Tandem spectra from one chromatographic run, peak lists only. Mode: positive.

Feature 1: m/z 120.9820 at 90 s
{"mz": [82.9378,84.9595,91.1138,101.9616,102.9697,103.0404],
 "int": [999,571,86,657,885,714]}

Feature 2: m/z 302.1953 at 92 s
{"mz": [79.1051,97.0617,103.0927,107.0909,113.0617,114.0871,165.0937,184.0477,197.0417,212.9608,228.1329,234.8320,263.0588,264.7510,283.1777,283.2245,284.2726,284.8964,287.1489,302.1998],
 "int": [86,685,999,699,785,999,885,528,542,542,628,86,557,86,400,528,814,757,571,842]}

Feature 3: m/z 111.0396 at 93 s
{"mz": [79.0185,88.0302,96.0128,99.0182,108.0187],
 "int": [983,265,999,780,952]}

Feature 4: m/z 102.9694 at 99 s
{"mz": [79.0190,84.9576,88.0172,91.0265],
 "int": [999,126,308,56]}

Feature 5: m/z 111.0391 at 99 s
{"mz": [87.0055,88.0213,91.0265,96.0090,99.0147],
 "int": [431,374,518,374,999]}

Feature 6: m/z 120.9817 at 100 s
{"mz": [81.6483,88.0230,99.5318,100.3063,102.9737,108.5172,108.5400],
 "int": [64,348,999,103,539,323,318]}

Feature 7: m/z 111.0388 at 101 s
{"mz": [90.0052,96.0110,99.0163,101.0243,109.0356],
 "int": [448,999,712,264,678]}

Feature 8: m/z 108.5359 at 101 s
{"mz": [87.0018,90.9431,98.0120,98.8720,99.9383],
 "int": [999,469,605,893,484]}

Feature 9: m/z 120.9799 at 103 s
{"mz": [84.9622,85.0419,89.9109,102.9697,102.9919],
 "int": [999,254,48,738,48]}

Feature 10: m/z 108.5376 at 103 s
{"mz": [87.0034,97.5143,98.5107,105.5189,106.5219],
 "int": [635,267,999,213,324]}

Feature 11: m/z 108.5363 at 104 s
{"mz": [87.0092,96.0092],
 "int": [999,826]}

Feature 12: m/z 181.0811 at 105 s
{"mz": [78.9761,88.9278,95.0511,95.9694,97.9687,113.9661,125.0974,129.0594,138.0499,139.9907,141.9568,143.9557,157.9720,159.9701,163.0719,163.9693,175.9827,177.9847,181.0800],
 "int": [273,148,199,282,139,194,213,157,148,190,999,153,250,453,236,130,217,287,439]}

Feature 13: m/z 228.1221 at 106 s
{"mz": [122.1050,137.1289,141.9544,149.0614,150.8336,172.1301,175.1135,179.1775,182.1514,186.9529,199.9855,203.9803,209.1487,210.9032,211.1140],
 "int": [205,114,331,999,162,271,259,102,493,247,325,217,211,247,367]}

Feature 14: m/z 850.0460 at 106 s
{"mz": [319.9321,320.0637,376.7898,431.9549,457.0193,457.9419,482.0395,484.9637,486.1070,544.0401,564.9306,583.9845,651.7684,655.9715,716.7133,756.7460,764.1356,808.0019,808.0566,808.9724,809.0176,850.0482],
 "int": [357,357,276,300,341,292,349,430,366,292,398,325,349,333,292,382,398,999,699,317,495,463]}

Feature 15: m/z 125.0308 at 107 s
{"mz": [83.0518,90.0184,106.9450,106.9922,107.9485,125.0285],
 "int": [720,655,623,999,419,376]}

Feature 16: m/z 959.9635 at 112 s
{"mz": [401.1893,483.0001,504.9485,518.4340,645.1168,708.3558,713.9858,729.0704,734.9275,819.4321,820.8155,828.3620,842.5831,856.9660,881.6172,896.5245,910.2789,926.3571,944.0047,957.2191,958.2034,959.9708],
 "int": [447,230,259,286,224,377,280,300,314,238,328,245,238,230,272,398,224,342,293,230,224,999]}

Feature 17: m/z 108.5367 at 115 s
{"mz": [87.0055,90.9507,97.0285,105.0151],
 "int": [999,507,571,983]}

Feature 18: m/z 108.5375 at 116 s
{"mz": [90.9469,97.5177,98.5138],
 "int": [174,306,999]}

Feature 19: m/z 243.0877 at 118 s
{"mz": [123.1199,133.0280,147.8577,155.0714,165.0530,167.1076,177.9795,179.0738,181.0472,193.1408,196.0609,199.8731,212.0973,225.0807,225.1791,241.0754],
 "int": [413,438,190,999,438,429,289,305,719,487,405,355,503,479,215,330]}

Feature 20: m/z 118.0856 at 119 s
{"mz": [98.9827,118.0859],
 "int": [161,999]}

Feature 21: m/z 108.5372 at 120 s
{"mz": [90.9431,98.9352,100.1272,105.1048],
 "int": [999,367,999,387]}

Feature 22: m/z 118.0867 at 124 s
{"mz": [100.9464,118.0860],
 "int": [106,999]}

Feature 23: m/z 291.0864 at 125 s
{"mz": [109.1020,123.0404,132.0679,132.8332,139.0419,147.0442,160.0595,165.0593,169.0482,209.1229,224.1035,231.2633,232.9532,242.0115,274.7545],
 "int": [427,518,999,454,599,518,845,454,581,109,227,54,91,554,472]}

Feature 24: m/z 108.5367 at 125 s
{"mz": [87.0055,89.5061,98.5130,98.5342,98.5540,98.5697,100.0357,100.2147,106.5178],
 "int": [289,294,999,350,122,41,396,96,264]}

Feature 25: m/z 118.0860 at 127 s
{"mz": [91.5032,118.0846],
 "int": [164,999]}

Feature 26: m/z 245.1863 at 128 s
{"mz": [85.0695,87.0983,104.0356,115.0766,116.0747,132.0280,144.9569,151.1096,163.1507,186.1710,187.0971,205.1262,211.0939,217.1325,220.2722,227.2032,229.2002],
 "int": [999,645,519,190,936,645,822,708,557,493,847,708,468,443,76,341,885]}

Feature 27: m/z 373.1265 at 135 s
{"mz": [101.0583,107.8949,115.1193,116.0683,143.1127,155.0746,163.0746,218.9672,249.0826,257.7724,259.0858,304.1144,308.1421,311.2487,325.9984,335.2153,348.1938,371.0625,371.1046,373.1217],
 "int": [568,103,103,827,999,844,637,103,586,293,861,861,551,551,810,913,534,878,603,878]}

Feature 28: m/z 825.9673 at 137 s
{"mz": [140.0614,167.9413,175.9802,187.0727,263.8948,288.0730,368.0626,378.9734,380.0811,401.8987,501.1535,512.2250,553.9523,584.0321,613.7296,619.2775,654.1920,673.9603,691.0513,693.9285,791.0370,825.9693],
 "int": [490,564,389,564,444,426,416,435,389,416,379,416,370,472,361,370,407,361,398,481,398,999]}

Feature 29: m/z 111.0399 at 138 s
{"mz": [79.0185,87.0018,88.0209,99.0165],
 "int": [999,730,807,922]}

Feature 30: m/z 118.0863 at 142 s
{"mz": [80.9457,118.0865],
 "int": [135,999]}

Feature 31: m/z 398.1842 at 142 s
{"mz": [99.0440,153.0512,155.0721,167.0709,177.0921,181.0665,186.1086,207.0640,226.1557,233.1870,307.0403,308.1978,316.1036,333.1293,334.1750,338.0601,345.1364,352.1941,353.1335,360.2480,363.1502,380.2011],
 "int": [536,419,411,999,353,419,375,382,360,287,360,294,287,426,345,500,970,624,426,323,713,367]}

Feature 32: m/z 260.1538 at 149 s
{"mz": [101.0622,118.0469,123.0823,124.0856,132.0987,135.0579,139.0725,166.0889,195.1044,197.1261,199.1262,200.0727,207.1411,209.1200,214.1373,214.8973,218.9258,225.1194,227.1312,241.1420,243.1316,243.2314],
 "int": [208,172,274,218,177,76,355,208,112,325,91,259,259,279,254,183,243,264,254,259,999,228]}

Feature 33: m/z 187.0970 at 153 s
{"mz": [95.0840,123.0769,125.0996,128.0991,135.0856,141.0936,151.0729,153.0939,154.0611,168.0957,169.0836,170.1199,171.1092,180.9273,183.9695],
 "int": [509,574,999,500,703,370,721,721,500,379,472,518,592,657,407]}

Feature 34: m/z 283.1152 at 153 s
{"mz": [80.9564,93.0346,114.0977,133.0876,135.1111,155.0720,157.1210,166.0427,181.0450,214.8885,219.1435,242.0269,249.1169,259.0536,265.1407,267.1143,268.0768,274.1551,276.1765,281.1475,281.1941,283.1154],
 "int": [391,438,304,242,190,144,227,247,278,330,77,268,201,227,268,190,216,237,144,319,185,999]}

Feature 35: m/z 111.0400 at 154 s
{"mz": [91.0246,92.9413,96.0109,96.0655,99.0163],
 "int": [797,783,999,283,904]}

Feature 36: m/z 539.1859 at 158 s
{"mz": [117.0727,157.1335,159.0882,167.0999,176.1014,181.0477,200.0671,215.1480,221.0872,281.1332,283.1444,284.0248,319.0510,343.1007,343.2075,419.9180,421.1614,499.9402,508.1611,510.0180,512.2562,539.1917],
 "int": [322,261,233,333,411,539,283,322,261,294,244,255,250,250,272,316,278,266,283,239,244,999]}

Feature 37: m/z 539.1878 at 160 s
{"mz": [160.1104,175.0388,181.0531,185.1336,186.9449,208.1381,211.0776,236.9634,237.1256,246.9194,273.1042,280.0854,282.3156,309.1689,361.1542,395.1010,435.7149,436.9565,467.0568,498.4792,501.2036,539.1835],
 "int": [278,314,252,232,319,237,268,422,232,299,304,293,232,263,232,242,324,232,252,360,273,999]}

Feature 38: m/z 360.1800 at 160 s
{"mz": [139.0585,163.0365,163.0746,164.0776,167.0717,169.0612,169.1336,173.1044,177.0975,178.1334,179.0746,181.0558,215.0811,255.2095,282.1152,289.1908,309.2003,313.1559,317.9443,327.1768,333.2564,341.1595],
 "int": [218,209,999,520,246,274,260,228,228,288,260,218,200,307,214,195,205,251,190,279,283,228]}

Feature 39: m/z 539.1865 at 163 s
{"mz": [137.0614,150.9631,163.0644,167.0716,177.0683,193.0966,213.1292,233.1384,247.0786,267.1274,271.1158,285.1416,337.1031,338.9598,381.1047,381.3687,441.0757,493.1187,508.4211,521.2943,527.2798,539.1862],
 "int": [542,472,527,496,503,542,503,449,434,410,395,418,380,364,380,457,418,434,527,426,356,999]}

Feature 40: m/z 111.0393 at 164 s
{"mz": [87.0037,95.9292,99.0163,108.0167,111.0395],
 "int": [704,465,760,863,999]}

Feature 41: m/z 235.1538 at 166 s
{"mz": [97.1048,98.1064,102.0679,107.0930,111.0458,118.0879,125.0618,125.0952,143.1067,146.0454,155.0645,173.0546,173.0805,175.0793,191.0769,193.0605,201.0946,212.0335,217.1075,217.1447,218.1189,219.1075],
 "int": [370,330,338,307,519,566,362,826,440,448,260,440,574,307,433,559,275,87,999,330,503,346]}

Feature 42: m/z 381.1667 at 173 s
{"mz": [91.0569,111.0585,114.0532,131.0454,139.0515,140.0708,149.0931,181.0425,192.0181,193.0635,203.0532,207.1041,221.1287,269.9421,275.0876,319.1613,327.1337,345.1425,363.1588,366.2038,379.2109,381.1663],
 "int": [239,338,281,319,305,338,235,281,310,263,258,230,291,300,328,235,314,385,727,263,314,999]}

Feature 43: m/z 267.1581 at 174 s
{"mz": [121.1033,127.0775,131.0841,132.9891,133.0648,169.1104,173.1515,183.0945,188.0691,190.0892,198.0534,205.0864,222.1231,223.0128,228.0731,236.0218,243.8925,244.0539,248.1267,250.9812,251.1891,267.1555],
 "int": [252,233,290,209,228,171,233,247,247,171,314,252,271,233,342,276,176,233,304,257,214,999]}

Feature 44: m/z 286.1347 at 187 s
{"mz": [85.0640,110.0343,139.0703,153.1250,170.1148,175.1163,176.9943,193.1187,197.0950,203.1069,207.1355,209.1259,229.0769,229.0979,253.1368,263.8463,267.1281,269.1472,271.2238,286.1318],
 "int": [654,642,535,606,535,404,690,630,487,654,571,511,380,559,702,844,630,702,404,999]}

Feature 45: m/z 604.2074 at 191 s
{"mz": [149.0665,164.9281,183.0623,185.0477,189.1258,205.0951,227.0659,266.1150,278.1130,341.1278,344.1994,357.1310,404.1818,417.1085,440.1397,459.1427,470.1944,541.1654,556.2008,583.3890,586.8079,604.2031],
 "int": [118,115,131,163,123,205,118,191,163,155,181,178,197,121,152,123,165,136,131,134,134,999]}

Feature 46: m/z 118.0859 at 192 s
{"mz": [107.6803,118.0858],
 "int": [139,999]}

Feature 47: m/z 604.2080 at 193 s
{"mz": [127.0439,167.0685,211.0969,227.0580,235.0931,245.0698,246.0754,263.0813,312.2245,321.1319,330.1189,396.1925,413.2706,415.1648,416.1648,417.1936,433.1654,440.1504,440.1820,447.0707,552.7414,604.2077],
 "int": [159,161,126,165,122,409,139,516,137,122,128,133,128,999,165,128,163,163,152,144,135,283]}

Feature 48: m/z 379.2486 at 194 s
{"mz": [102.0701,123.1221,133.0625,133.0860,155.1054,171.1007,177.1269,181.0532,189.1090,207.0956,211.0928,222.1439,225.0719,232.1410,317.1756,329.1791,362.2188,362.2544,362.7193,363.7239,370.7256,373.7172],
 "int": [426,270,308,260,312,331,369,336,478,256,294,426,398,270,279,327,999,275,275,360,289,265]}

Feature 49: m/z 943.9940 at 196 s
{"mz": [139.0493,190.0701,267.1602,280.1156,303.0755,319.0265,331.1190,357.2174,428.1711,488.1962,517.1953,545.1589,549.1440,673.1610,679.9916,731.2631,763.2632,825.6763,910.2022,940.3633,943.9917,944.0063],
 "int": [299,311,341,377,245,305,335,395,245,299,389,305,281,257,269,281,251,305,251,293,796,999]}

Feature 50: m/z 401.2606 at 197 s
{"mz": [89.0592,102.0661,123.0736,154.0959,155.0994,158.9756,177.1182,185.1175,189.0301,199.1236,201.0498,268.1651,273.1163,339.0919,340.2093,349.2445,365.1472,384.2384,384.7327,385.2571,392.7536,395.7257],
 "int": [895,591,443,434,426,452,478,426,469,547,408,417,565,495,547,487,469,599,999,521,443,460]}

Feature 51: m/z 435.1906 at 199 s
{"mz": [95.0628,105.0723,107.0501,121.0399,133.0623,138.8828,139.0500,145.0647,149.0543,167.0691,181.0505,188.9972,191.1019,221.0726,239.1534,275.0646,278.1327,351.1639,360.2557,372.1010,373.1448,433.1998],
 "int": [486,246,999,464,311,224,475,344,469,322,251,235,278,322,257,398,213,278,333,213,229,218]}

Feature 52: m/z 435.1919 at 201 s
{"mz": [83.0917,85.0658,123.0846,139.0545,165.0913,167.0645,169.0793,173.0651,181.0464,181.0692,182.0656,183.0648,209.0798,223.1404,234.1138,235.1125,292.7002,392.2610,416.1707,417.1506,418.2537,435.1881],
 "int": [418,369,363,599,369,327,418,321,502,406,333,436,357,478,333,327,339,533,351,454,357,999]}

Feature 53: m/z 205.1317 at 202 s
{"mz": [115.0745,116.9459,142.9890,143.1079,171.1041,177.9821,178.1187,181.0103,186.0435,189.1174,201.9216,205.1339],
 "int": [45,46,26,33,52,49,182,48,28,48,73,999]}

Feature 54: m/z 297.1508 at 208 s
{"mz": [89.0591,107.0478,147.0779,183.0997,189.0900,212.1291,220.0981,223.0750,241.9683,247.1286,259.1689,260.0497,263.1944,277.1561,278.1524,279.1297,279.1751,289.1569,295.1609,295.1916,297.1530],
 "int": [443,321,400,452,313,434,487,547,52,104,478,434,495,999,348,678,374,565,617,339,513]}

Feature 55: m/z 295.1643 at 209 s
{"mz": [85.0309,114.0977,121.0397,123.0845,125.0574,139.1112,147.9834,149.1124,156.0762,164.9202,173.0154,203.1210,239.0917,241.1402,248.1390,249.1829,252.1729,255.0347,259.1593,277.1487,277.1851],
 "int": [770,553,517,878,770,626,72,902,517,72,481,217,831,457,722,457,614,409,626,999,361]}

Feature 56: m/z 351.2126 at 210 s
{"mz": [103.0706,111.0803,123.0801,133.0877,134.9956,167.0382,173.1200,207.1040,222.0845,230.0557,233.1536,235.0968,236.1073,247.1255,247.1536,260.0594,275.1667,281.0576,335.9908,338.3379,349.2020,351.2165],
 "int": [243,282,235,324,209,260,205,269,188,205,175,384,303,213,175,179,273,230,222,265,235,999]}

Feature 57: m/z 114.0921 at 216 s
{"mz": [92.5234,114.0912],
 "int": [307,999]}

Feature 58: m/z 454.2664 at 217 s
{"mz": [121.1033,137.0661,138.0570,140.0708,151.0706,153.0906,165.1016,173.0792,187.0971,191.0661,217.1090,218.1091,241.0694,263.0816,271.0995,346.0197,359.2489,360.0029,428.2737,452.2584,452.2850,454.2685],
 "int": [430,379,329,632,335,436,430,487,335,354,600,360,480,367,411,367,405,335,392,544,702,999]}

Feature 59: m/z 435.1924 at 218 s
{"mz": [107.0499,121.0426,131.0863,133.0854,135.0765,142.0303,189.1284,225.0897,233.1173,233.1628,236.1012,247.1037,254.1848,267.0723,271.1682,335.2262,370.1096,373.1332,402.1657,418.1757,433.2287,435.1927],
 "int": [525,618,669,618,515,556,597,608,566,597,556,515,535,576,741,535,628,504,608,525,608,999]}

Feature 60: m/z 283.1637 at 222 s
{"mz": [93.0673,97.1010,106.9985,107.0495,108.0536,121.0654,130.0641,133.0688,147.0814,151.0730,165.0964,172.1224,189.1270,190.1275,247.2350,265.1483,283.1679],
 "int": [227,167,223,999,339,206,184,429,296,69,206,171,189,227,261,249,810]}

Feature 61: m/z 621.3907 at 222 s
{"mz": [89.0591,102.0640,139.1101,140.0684,144.1013,161.1156,177.1133,199.1179,219.0642,264.0950,317.7139,321.8018,357.0555,361.7399,440.1744,528.2253,549.3112,603.3968,604.3885,612.8815,618.2525,621.3842],
 "int": [373,394,373,436,401,394,373,500,450,380,380,676,401,556,387,408,380,380,415,823,999,598]}

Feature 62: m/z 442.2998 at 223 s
{"mz": [85.0658,95.0492,103.0767,115.1129,123.0405,124.1167,130.0913,140.0378,147.1012,151.0765,166.0864,202.0204,212.1378,241.1526,269.1717,285.0745,319.2215,351.2234,360.1951,431.0591,440.2286,442.3033],
 "int": [347,375,652,375,451,368,354,368,833,381,430,423,472,416,402,416,472,381,395,458,389,999]}

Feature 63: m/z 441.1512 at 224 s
{"mz": [142.0894,147.0996,151.0363,161.0928,167.0690,179.1030,183.0970,192.0785,201.1623,202.1023,204.9126,233.0898,281.1608,301.1160,307.8662,317.0974,324.1595,352.1626,369.9792,391.1984,439.2570,439.3070],
 "int": [730,730,984,641,686,686,641,671,909,954,775,850,760,999,671,805,745,775,909,716,805,745]}

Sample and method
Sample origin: Homo sapiens
MS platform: maXis
Study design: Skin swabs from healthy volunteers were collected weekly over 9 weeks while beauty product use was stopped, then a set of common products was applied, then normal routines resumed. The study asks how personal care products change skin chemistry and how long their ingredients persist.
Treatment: personal products resumed
Clinical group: healthy
Method: C18 positive ESI, maXis Q-TOF
Material: skin swab, Arm
Time: week 9
Dataset: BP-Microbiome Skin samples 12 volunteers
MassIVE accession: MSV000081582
